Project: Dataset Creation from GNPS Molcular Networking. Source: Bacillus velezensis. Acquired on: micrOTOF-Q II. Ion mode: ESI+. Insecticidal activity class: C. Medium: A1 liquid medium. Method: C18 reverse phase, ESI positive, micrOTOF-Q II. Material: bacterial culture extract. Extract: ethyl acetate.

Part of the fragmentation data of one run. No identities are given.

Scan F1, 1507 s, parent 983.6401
tall (>30%): [504.313 503.312]
medium (5-30%): [505.319]
short (<5%): [506.314]

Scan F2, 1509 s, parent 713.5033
tall (>30%): [601.346 583.413 582.412 469.326 438.278 420.265 358.267 301.140 296.171]
medium (5-30%): [711.513 521.414 470.324 439.283 400.299 357.239 309.193 295.150 102.050]

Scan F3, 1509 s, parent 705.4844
tall (>30%): [703.445 561.354 398.284 295.163]
medium (5-30%): [644.503 559.335 456.320 451.365 428.181 427.242 425.219 383.232 370.288 343.193 301.208 295.691 283.172 274.220]

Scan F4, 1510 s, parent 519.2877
tall (>30%): [519.294]
medium (5-30%): [301.133 288.082 270.071]
short (<5%): [517.298 516.353 504.296 451.261 450.254 445.286 404.149 330.134 312.122 271.224 119.083 111.078 107.084 103.049]

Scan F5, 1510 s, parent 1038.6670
tall (>30%): [1038.661]
medium (5-30%): [1020.645 685.445 554.358 503.319 467.313 455.284 449.293 441.268 354.223 342.202 336.220 328.189]
short (<5%): [562.377 485.307 423.277 395.277 360.210]

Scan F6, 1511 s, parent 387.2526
tall (>30%): [107.070 105.068 91.050]
medium (5-30%): [369.236 351.236 135.112 133.099 131.085 129.069 119.082 117.069 116.064 115.051 109.089 106.068 103.053 95.082 93.064]

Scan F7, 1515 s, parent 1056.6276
tall (>30%): [1056.622]
medium (5-30%): [1038.626 992.621 719.391 469.329 451.311 394.155 376.154 362.140 338.232]
short (<5%): [720.396 607.337 429.227 356.235 339.232 330.168 328.193 263.085]

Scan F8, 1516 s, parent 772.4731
tall (>30%): [772.469]
medium (5-30%): [660.399 659.387 603.532 588.332 587.319 497.320 496.322 425.267 424.260 101.057]
short (<5%): [613.378 589.329 498.328 478.309 448.175 447.174 407.258]

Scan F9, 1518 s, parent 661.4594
tall (>30%): [523.468]
medium (5-30%): [567.449 559.354 524.487 497.142 462.306 433.317 367.226 353.217 343.129 309.212 301.274 285.253 283.200 281.126 265.162 133.078 89.053]

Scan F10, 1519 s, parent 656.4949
tall (>30%): [656.490]
medium (5-30%): [640.453 639.468 558.346 455.284 409.235 331.238 115.076]
short (<5%): [523.228 519.308 504.319 411.222 367.264 351.198 349.291 317.112 270.028 95.081]

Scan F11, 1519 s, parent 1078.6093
tall (>30%): [1078.604 1015.603 1014.603]
medium (5-30%): [1016.602]
short (<5%): [1076.645 1017.604 1015.866 945.523 944.516 901.533 872.494 830.437 780.455 771.417 677.375 670.393 542.133 503.298]

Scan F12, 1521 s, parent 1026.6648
tall (>30%): [1026.660 686.446 685.441 667.462 455.308 342.226]
medium (5-30%): [895.558 688.431 687.429 668.461 568.398 459.277 456.303 441.273 343.226 328.183 324.207 314.244]

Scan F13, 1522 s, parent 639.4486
tall (>30%): [637.487 636.441 623.896 619.428 606.475 565.434 503.298 430.303 397.235 395.286 371.220 357.758 356.270 309.200 270.030 265.154 133.078 123.111]

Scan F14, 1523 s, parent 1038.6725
tall (>30%): [1038.667]
medium (5-30%): [1020.651 686.452 685.448 580.393 467.311 449.295 441.268 395.261 355.233 354.228 342.205 336.214 328.182 326.238]
short (<5%): [554.351 485.318 442.272]

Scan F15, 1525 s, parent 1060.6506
tall (>30%): [1060.647]
short (<5%): [1058.666 1042.600 1000.575 949.559 947.550 817.464 708.425 707.439 648.423 594.332 591.355 584.250 582.300 581.438 479.291 463.266 288.085]

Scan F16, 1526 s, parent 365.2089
tall (>30%): [365.207 145.066 105.067]
medium (5-30%): [256.109 255.099 131.069 129.068 128.064 117.063 116.059 115.055 109.064 107.052 104.051 103.049 97.023 95.045 91.048]

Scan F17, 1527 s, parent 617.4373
tall (>30%): [598.298 516.300 447.256 415.258 405.189 397.234 382.320 353.206 343.140 309.197 301.263 133.082 120.058 107.084]
medium (5-30%): [599.475 328.244 273.190 111.022]

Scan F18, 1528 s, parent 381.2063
tall (>30%): [363.308]
medium (5-30%): [365.300 364.310 348.163 345.296 309.215 298.187 296.292 295.217 287.265 277.213 138.061 119.091 106.067 105.066 104.059 102.047]
short (<5%): [103.051]

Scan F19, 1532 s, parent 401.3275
tall (>30%): [365.308 295.224 277.209 105.066]
medium (5-30%): [399.270 369.244 367.226 366.309 351.237 347.287 296.225 279.221 278.222 141.069 119.090 115.055 107.051 91.052]

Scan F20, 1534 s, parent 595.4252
tall (>30%): [595.422 593.381]
medium (5-30%): [592.423 529.314 479.296 361.197 353.206 328.198 327.227 317.207 317.108 309.201 294.210 287.146 273.179 270.085 105.074 45.052]

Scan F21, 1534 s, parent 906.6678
tall (>30%): [810.580 702.376 625.370 607.347 509.383 508.336 501.281 479.276 423.292 393.236 365.217 339.207 299.234 297.147 265.154 263.179 121.106 115.059]

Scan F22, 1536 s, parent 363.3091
tall (>30%): [361.326 349.295 347.200 346.249 330.245 329.247 318.132 295.221 277.201 145.060 141.063 128.063 117.071 115.047 107.056 105.082 103.048]
medium (5-30%): [283.146]

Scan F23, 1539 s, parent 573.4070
tall (>30%): [571.341 556.325 528.390 521.415 451.369 424.315 423.306 397.247 338.221 301.285 293.226 287.180 282.198 271.228 149.026 133.085 109.099 105.063]

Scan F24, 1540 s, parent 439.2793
tall (>30%): [437.301 437.189 424.242 397.294 396.283 389.212 382.272 351.251 346.037 324.079 311.126 309.276 299.245 125.100 115.051 105.061 97.088 93.065]

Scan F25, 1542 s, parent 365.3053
tall (>30%): [363.221 349.292 330.315 295.206 285.131 278.209 277.217 195.185 155.081 143.044 133.084 129.080 119.051 116.060 115.049 111.058 107.078 91.049]

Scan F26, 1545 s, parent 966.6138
tall (>30%): [966.602 686.449 441.262 396.256 395.254 283.185 282.174]
medium (5-30%): [949.591 685.434 528.336 526.332 415.200 413.270 342.199 329.180 328.185 301.177 300.188]

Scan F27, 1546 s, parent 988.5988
tall (>30%): [988.588]
medium (5-30%): [876.503 745.419 744.410 708.424 707.439 673.425 595.359 594.345 591.336 509.373 503.321 423.299]
short (<5%): [875.490 763.417 746.404 672.458 391.252]

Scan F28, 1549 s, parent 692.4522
tall (>30%): [281.146]
medium (5-30%): [575.363 413.310 412.300 282.149 136.073 102.050]
short (<5%): [561.358 423.295 414.318 407.214 393.207 384.311 367.300 295.159 283.152 282.279 137.076]

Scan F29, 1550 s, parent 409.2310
tall (>30%): [409.233 407.219]
medium (5-30%): [365.203]
short (<5%): [371.413 357.277 230.906 119.081 105.071 95.079]

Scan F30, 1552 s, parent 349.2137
tall (>30%): [347.236 331.177 322.184 321.171 315.069 311.289 308.112 301.196 288.992 130.069 105.067 98.976 91.052]
medium (5-30%): [321.323 303.134 192.842 111.054 109.136]
